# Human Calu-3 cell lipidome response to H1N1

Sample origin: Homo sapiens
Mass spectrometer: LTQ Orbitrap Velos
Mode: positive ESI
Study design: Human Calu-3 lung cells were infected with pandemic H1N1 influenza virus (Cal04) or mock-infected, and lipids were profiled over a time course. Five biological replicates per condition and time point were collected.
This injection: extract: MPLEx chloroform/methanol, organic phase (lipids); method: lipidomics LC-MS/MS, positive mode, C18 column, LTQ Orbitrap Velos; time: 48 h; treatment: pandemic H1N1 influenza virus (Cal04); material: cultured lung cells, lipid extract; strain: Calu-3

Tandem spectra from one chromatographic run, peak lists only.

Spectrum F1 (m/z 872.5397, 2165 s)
183.9362,59
446.2934,49
462.0688,75
523.4160,51
524.4559,53
543.1234,59
556.6980,50
589.3105,54
590.6183,68
619.0311,73
620.5293,48
654.4006,97
687.7479,1000
689.5345,60
698.6222,67
716.5239,57
728.4392,63
737.8523,44
755.5212,47
785.3992,358
786.2314,75
787.6461,138
803.1979,112
812.7621,44
813.5944,85
816.3585,39
823.2758,39
826.8331,65
836.7375,90
839.4186,66
840.5137,140
842.1709,45
845.2678,94
850.4408,41
854.5507,588
855.5305,127

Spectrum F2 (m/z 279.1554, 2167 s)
148.9904,124
163.2034,58
167.0817,217
191.2191,25
202.1003,20
204.9833,1000
216.1905,25
219.1206,110
221.0388,35
223.2030,20
235.1982,38
236.0224,45
237.2460,35
243.2472,67
251.2094,32
261.2073,343

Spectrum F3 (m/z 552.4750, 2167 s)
97.0998,92
104.1061,27
111.1152,53
117.0892,37
125.1307,23
127.1462,20
128.9513,21
133.0841,1000
177.1094,245
184.0704,70
195.1197,56
239.1449,44
283.1713,136
535.4487,26

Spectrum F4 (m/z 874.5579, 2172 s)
311.3694,32
438.6963,30
529.2473,27
552.5741,45
590.3121,47
592.2278,90
641.2940,29
657.5974,32
661.2478,35
676.5681,35
688.7742,140
689.7561,1000
694.7102,33
702.7805,59
703.4690,35
719.3804,35
735.1915,64
744.3990,30
753.5083,38
767.5570,65
769.2009,53
776.5433,53
778.2267,28
787.5515,417
789.4908,71
801.2465,37
814.4750,47
815.5592,167
816.7153,90
830.5887,52
838.5918,153
856.5662,550
857.5652,96
865.2380,162
866.0833,120
868.6580,38

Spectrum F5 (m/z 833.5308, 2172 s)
94.0060,42
104.1013,47
107.0475,115
128.0996,54
155.1109,46
156.1626,44
163.1097,183
179.9684,55
184.0703,1000
185.0744,73
219.1706,450
278.9045,45
280.0079,50
434.2846,46
453.7778,47
510.6218,72
513.1952,62
550.4802,42
746.4693,409
783.1293,46

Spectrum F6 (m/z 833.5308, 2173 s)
184.2086,134
185.0491,106
203.1805,86
219.0604,263
281.2085,68
282.2622,131
355.1818,153
356.0742,63
389.1215,43
420.3662,42
432.1784,70
502.9596,105
535.1743,47
577.6681,50
591.4377,171
592.3863,330
602.3845,90
618.8372,43
648.4351,469
658.4017,66
715.6259,70
733.0835,92
745.5035,117
746.5770,792
751.2501,57
760.5272,184
770.6322,1000
772.6565,119
774.5015,102
775.9337,124
805.2981,121
811.9291,74
815.3864,202
816.6135,240
824.7736,69
826.5726,57

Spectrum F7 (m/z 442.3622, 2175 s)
207.0225,120
221.1855,47
222.0892,48
224.1055,65
257.2942,75
270.1721,124
271.0973,189
277.2707,64
288.1990,83
299.1752,74
301.1806,98
311.1852,90
314.2177,69
322.0912,70
324.2350,66
326.0334,59
335.2314,66
350.0245,51
353.8018,49
355.0789,45
357.0725,306
357.8197,92
369.0354,174
379.0285,64
382.3482,680
383.2452,82
384.4026,115
385.7090,53
395.3124,93
397.2465,62
398.0068,111
399.3086,53
400.6961,116
406.3490,172
424.3644,711
425.2361,1000

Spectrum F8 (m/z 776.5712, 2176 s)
184.0674,956
185.0942,149
310.1308,39
341.3850,64
353.3001,34
400.4415,139
457.1490,46
517.6314,75
533.4238,72
540.1361,74
541.2137,34
558.2657,45
570.1901,35
591.5621,635
594.3329,55
603.5308,91
619.5234,40
635.6728,131
636.5810,257
652.7550,106
653.9678,56
679.5469,54
691.1891,44
691.9989,137
699.5789,83
700.9525,42
713.4608,98
714.0927,114
717.6591,113
719.2039,39
732.7765,71
740.8123,51
753.7869,91
758.5327,1000
759.6508,343
766.2170,56

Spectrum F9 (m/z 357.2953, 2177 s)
115.0372,136
227.9215,51
267.9635,343
268.9684,23
287.0029,31
298.8423,56
316.8531,1000
317.8553,42
326.8482,246

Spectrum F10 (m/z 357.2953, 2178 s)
113.1123,112
115.1039,377
132.9823,242
165.2114,26
176.1102,22
227.0708,211
239.0696,30
245.1871,1000
265.3001,20
283.1804,23
285.1356,49
297.2752,52
311.2855,51
312.3268,28
315.1273,43
316.1203,74
321.2162,28
339.1277,203
340.2044,78
341.1121,38
348.8330,52

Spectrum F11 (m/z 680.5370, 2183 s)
184.0416,23
262.1810,749
313.1813,23
398.8252,27
409.0634,22
442.1303,57
482.3742,29
488.7040,54
500.5223,1000
504.4557,22
518.5798,365
519.7529,24
524.1888,25
535.9644,22
595.1517,55
620.4281,36
622.5835,36
645.1285,43
645.8218,26
662.3932,106
663.4619,171
671.8433,90
675.1787,29

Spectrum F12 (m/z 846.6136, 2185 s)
184.0395,49
235.1347,30
303.3424,20
487.4473,35
507.2983,36
509.5047,21
510.4281,49
528.4415,24
561.1036,33
562.2452,77
605.8033,22
628.3953,30
650.5582,27
661.6893,1000
663.6460,29
664.9078,23
684.5911,26
704.7100,39
711.0747,27
728.7078,27
757.2783,24
759.5132,57
761.2904,21
786.8577,101
787.5260,166
788.1627,37
808.6886,51
811.5975,52
828.6580,511
842.6357,23

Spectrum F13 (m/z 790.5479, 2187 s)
220.2677,28
435.2967,27
497.4877,36
506.2926,34
522.2635,42
591.5491,118
605.6003,1000
628.3604,26
630.8512,29
649.6732,35
654.7520,20
661.3230,28
666.4500,25
671.0081,67
692.7546,33
697.5902,22
702.6115,24
703.6256,21
705.0092,34
708.6191,24
730.5909,70
731.5393,175
732.3486,22
740.6359,32
746.9530,28
753.0210,24
754.7394,56
758.6644,27
759.3202,25
764.3702,27
772.6998,203
773.9414,95
781.9653,47

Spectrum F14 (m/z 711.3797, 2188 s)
184.0570,41
199.0253,35
220.2601,20
344.1863,29
401.7686,61
421.4937,20
465.3809,29
483.4615,37
510.9775,26
519.3525,34
548.3444,24
563.4506,22
579.5164,55
591.0000,87
593.7828,33
613.6636,88
614.8495,22
616.4595,22
626.0756,37
637.1888,24
651.3978,56
653.3883,1000
654.2313,27
655.4849,39
667.3269,61
672.6713,29
674.9886,34
679.0948,29
681.4424,21
682.1221,40
684.4617,26
692.6219,114
693.5671,224
694.5861,55
696.3870,24

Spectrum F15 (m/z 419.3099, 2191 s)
85.0428,66
111.0588,37
123.0895,24
127.0595,457
148.9148,115
165.0390,39
195.0873,54
221.1450,80
265.2535,89
272.1071,40
275.2197,1000
276.0912,27
293.1033,475
297.1518,133
307.2822,29
318.2455,46
321.1721,24
335.0982,53
357.2734,28
358.8186,38
360.2215,66
361.2324,48
361.8499,26
363.1915,68
367.1628,31
373.3446,28
374.4532,35
376.1511,24
377.1831,32
378.1803,45
383.3132,92
384.2462,28
391.7892,30
401.2805,294
402.2699,208
410.1993,49

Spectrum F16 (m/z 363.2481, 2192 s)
99.0777,206
149.0059,180
155.1198,23
185.0665,24
205.2390,22
235.1184,25
245.2202,24
247.0236,1000
265.1389,167
277.9777,24
281.0746,22
302.9706,71
303.9406,22
306.1148,20
307.1237,36
309.8246,27
319.2883,29
320.8735,24
329.3594,21
331.1956,34
345.2203,152
346.2820,155

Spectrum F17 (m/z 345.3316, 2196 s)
75.1000,161
93.0359,880
125.1202,26
155.1414,33
169.1548,32
181.0955,33
183.1813,72
197.2288,25
253.2794,109
271.1635,28
283.3288,30
285.1304,55
309.2876,39
313.3067,87
326.3983,33
327.3073,1000
328.2198,38

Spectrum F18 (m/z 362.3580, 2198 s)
206.7951,31
288.0906,24
295.2474,35
303.1494,21
321.0225,33
327.1663,23
344.1105,189
345.2741,1000
346.1417,33
347.7690,33

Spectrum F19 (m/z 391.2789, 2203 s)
113.1524,259
148.9620,798
166.9708,134
261.0444,220
279.1169,1000
373.2589,37

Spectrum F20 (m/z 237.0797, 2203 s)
116.9664,805
134.9766,101
152.9869,27
195.0330,1000
237.0798,69

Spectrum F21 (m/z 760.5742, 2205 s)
183.9986,1000
281.0784,24
282.0513,22
283.2191,32
417.3689,21
505.1164,47
575.5109,81
606.7026,55
619.6145,55
645.5082,28
675.6097,26
676.3728,21
700.4564,42
701.5465,25
724.6864,29
725.4514,82
742.5481,368
743.6476,123
760.5756,108

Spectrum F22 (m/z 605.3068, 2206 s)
95.0843,33
97.0999,15
109.0998,19
121.0995,17
131.0239,15
149.0340,48
161.0938,110
207.0538,27
213.0643,80
225.0641,455
233.1056,24
251.1158,55
259.0248,14
269.1262,497
279.1105,257
281.1261,75
315.0863,72
333.0968,40
335.1724,135
337.1877,168
399.1426,687
605.3062,1000

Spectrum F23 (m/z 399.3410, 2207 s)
95.0844,30
98.9827,71
101.0584,135
101.0946,106
111.0425,314
124.9985,49
129.0528,205
143.0081,170
195.0971,21
199.0698,1000
243.0949,69
255.1899,34
266.9843,23
267.1151,37
296.2904,42
299.1570,264
314.8951,55
315.0816,25
325.1548,30
353.3154,32
355.7767,22
381.2074,23
381.3099,98

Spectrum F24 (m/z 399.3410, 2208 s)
129.0516,63
199.0413,133
255.2008,270
273.2336,81
299.1415,1000
339.2634,36
343.2326,29
353.3687,28
381.3221,696
382.4689,27

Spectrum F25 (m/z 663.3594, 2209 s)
184.0704,323
185.0741,60
399.1412,53
439.1961,37
495.2577,203
527.2927,169
551.3188,169
605.3052,1000
607.3777,44

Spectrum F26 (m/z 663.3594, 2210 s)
184.0405,30
527.3520,33
551.4594,22
578.3509,21
605.3423,1000
607.4106,294
627.2823,36
645.1780,36
646.0887,32
654.5944,23

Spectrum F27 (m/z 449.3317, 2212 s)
109.0741,159
166.8763,60
181.0302,131
266.9409,62
318.8522,223
320.8477,135
333.9494,63
358.8922,273
360.8907,287
365.4097,84
371.1888,226
389.2938,323
406.4066,67
407.2901,141
409.7809,1000
419.7771,185
425.2044,67
431.3168,75

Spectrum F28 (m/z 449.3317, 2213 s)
123.0891,44
124.0261,30
142.0783,30
165.0262,42
239.0841,33
243.0218,109
255.1294,157
279.3230,32
285.0842,42
295.0307,39
297.3012,30
318.1498,44
329.2205,42
331.1318,77
350.3953,39
358.3566,45
361.2689,62
364.1443,64
367.3973,122
370.3126,48
371.1407,56
377.3189,29
388.2655,66
389.2826,292
391.3134,246
393.1284,321
406.2285,72
407.6533,32
413.3929,49
414.2704,72
429.3476,32
431.2512,1000
432.3698,172
433.3091,53
439.6823,73
440.8762,96

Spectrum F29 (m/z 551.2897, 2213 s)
95.0843,21
97.0999,90
111.1153,62
184.0708,19
206.9792,31
207.9809,144
208.9806,640
222.9728,47
223.9747,180
224.9753,745
248.9896,40
249.9898,197
250.9905,779
253.0054,19
268.0002,36
269.0010,167
277.9842,24
278.9835,120
280.0001,156
281.0009,639
298.0104,35
299.0111,168
461.2567,27
476.2536,22
477.2535,128
551.2886,1000

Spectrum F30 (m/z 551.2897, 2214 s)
181.1042,88
221.1007,135
251.0851,115
255.1056,134
281.0035,389
307.1581,84
350.2519,125
353.3501,117
370.1619,107
379.2513,153
389.4524,130
405.7635,131
429.2917,138
433.6595,101
455.0779,194
457.4330,112
461.3627,99
466.0738,225
469.2526,120
475.4514,158
476.2740,129
477.3895,1000
478.1588,224
488.2136,125
491.2264,945
493.3177,368
495.2602,86
501.0635,89
506.5737,99
507.9209,91
509.4135,122
515.3466,195
524.0981,105
533.2048,968
534.3658,752
542.4349,140

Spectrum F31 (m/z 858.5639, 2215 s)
183.9861,718
354.3538,118
422.3036,94
514.2411,150
555.6976,103
568.8260,121
573.4780,81
575.5476,133
586.0285,129
640.4733,98
651.6223,190
673.7612,228
719.4623,90
720.6108,124
723.5419,87
754.2988,95
760.6163,295
768.1859,100
771.4491,1000
772.2855,134
773.3752,502
774.0989,145
778.6516,83
795.8416,82
798.6017,342
799.5999,154
800.4617,112
802.5773,183
812.4717,139
814.5206,168
816.0875,265
820.5066,131
828.2091,98
840.6106,693
841.7010,151
849.9713,92

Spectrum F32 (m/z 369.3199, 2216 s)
106.9836,5
193.0157,8
195.0345,6
227.9378,5
324.3215,102
327.0730,119
369.3194,1000

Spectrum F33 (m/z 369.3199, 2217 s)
113.0614,53
139.1253,66
141.1687,48
147.0869,42
151.1787,42
179.2134,38
184.0609,58
193.1148,83
197.0652,78
203.1707,43
211.0848,110
217.1646,57
233.1958,38
237.7283,42
239.2357,53
243.2366,82
254.3080,59
257.2340,125
259.2752,94
270.2720,47
273.3054,43
277.2193,38
281.1800,115
295.2375,188
303.1726,43
307.2308,49
309.0920,184
311.0959,84
313.2540,110
324.4027,265
325.3596,103
327.0904,1000
328.1644,186
333.2348,78
351.3014,612
352.2791,139

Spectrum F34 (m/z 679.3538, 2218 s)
119.0760,51
128.9517,146
133.0837,178
184.0703,1000
185.0742,131
212.9472,48
267.0389,56
291.2268,103
318.8096,47
323.8195,50
370.1943,51
412.4050,60
465.4362,47
499.1840,53
543.2886,89
576.2933,54
599.8532,61
610.1458,65
621.3013,220

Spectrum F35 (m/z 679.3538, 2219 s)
184.0529,94
259.9488,28
292.1386,46
301.0032,41
360.1677,26
365.2573,34
424.3294,34
427.3353,35
436.7139,28
440.2719,29
448.2051,60
451.5479,42
474.2744,35
491.3378,36
535.6949,40
539.3434,50
543.3886,50
578.8759,30
581.3253,38
591.5415,31
593.8329,27
606.5419,30
619.5236,82
620.4213,47
621.4196,550
623.1385,71
633.6198,38
635.5989,62
638.6886,48
643.5181,91
647.4428,49
657.0870,40
661.3925,511
662.5414,1000
665.2939,49
670.3792,71

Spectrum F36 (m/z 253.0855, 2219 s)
95.0840,109
98.0945,37
98.9830,68
106.8543,35
108.9249,768
109.0994,82
116.9663,626
123.1155,99
126.9353,108
128.0169,33
132.9611,219
138.9906,60
141.0891,38
147.1165,39
150.9534,208
150.9712,78
168.9813,1000
173.9660,37
192.9992,169
195.0328,432
195.0645,31
195.0976,53
196.1667,67
197.1150,66
197.7752,29
211.0273,94
227.9259,36
229.9198,752
235.1215,58
235.1610,53
235.1996,57
236.1962,49
239.9148,133
249.8381,32

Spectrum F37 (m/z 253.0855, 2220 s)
59.0645,224
97.1284,25
125.1128,50
135.1118,23
147.0793,68
151.1093,97
153.0886,22
168.9651,75
171.1819,22
174.9453,27
176.9060,29
192.9968,455
194.9430,1000
197.1738,61
207.2412,86
211.0029,688
211.8819,52
217.1375,138
225.0626,43
235.1219,759
236.1052,90

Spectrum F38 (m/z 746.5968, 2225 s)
184.0109,1000
185.0739,34
339.2927,37
463.2398,37
547.4487,60
605.6190,161
648.5829,35
661.2577,34
675.6919,33
685.2218,27
686.6086,41
687.4604,60
702.6285,30
703.6212,20
727.8556,36
728.6842,142
729.6338,117

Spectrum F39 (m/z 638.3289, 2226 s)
93.8812,40
117.0681,47
193.0987,77
262.3025,49
311.2883,57
337.0129,54
369.9955,48
445.4290,62
526.1749,160
526.6121,53
527.1765,302
581.2382,56
582.2323,229
583.2387,1000
596.8005,68
622.3057,335

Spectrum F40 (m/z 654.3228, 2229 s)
353.1154,21
392.2152,34
447.1790,54
448.2600,53
507.2681,25
508.3804,25
549.4166,113
555.4973,24
567.3361,101
568.5398,23
569.3398,37
576.3229,26
580.3571,26
593.7869,26
594.5275,26
595.4736,117
596.4063,49
598.4166,63
610.5731,27
619.4645,22
623.3422,28
636.1998,163
637.3038,1000
638.5657,31
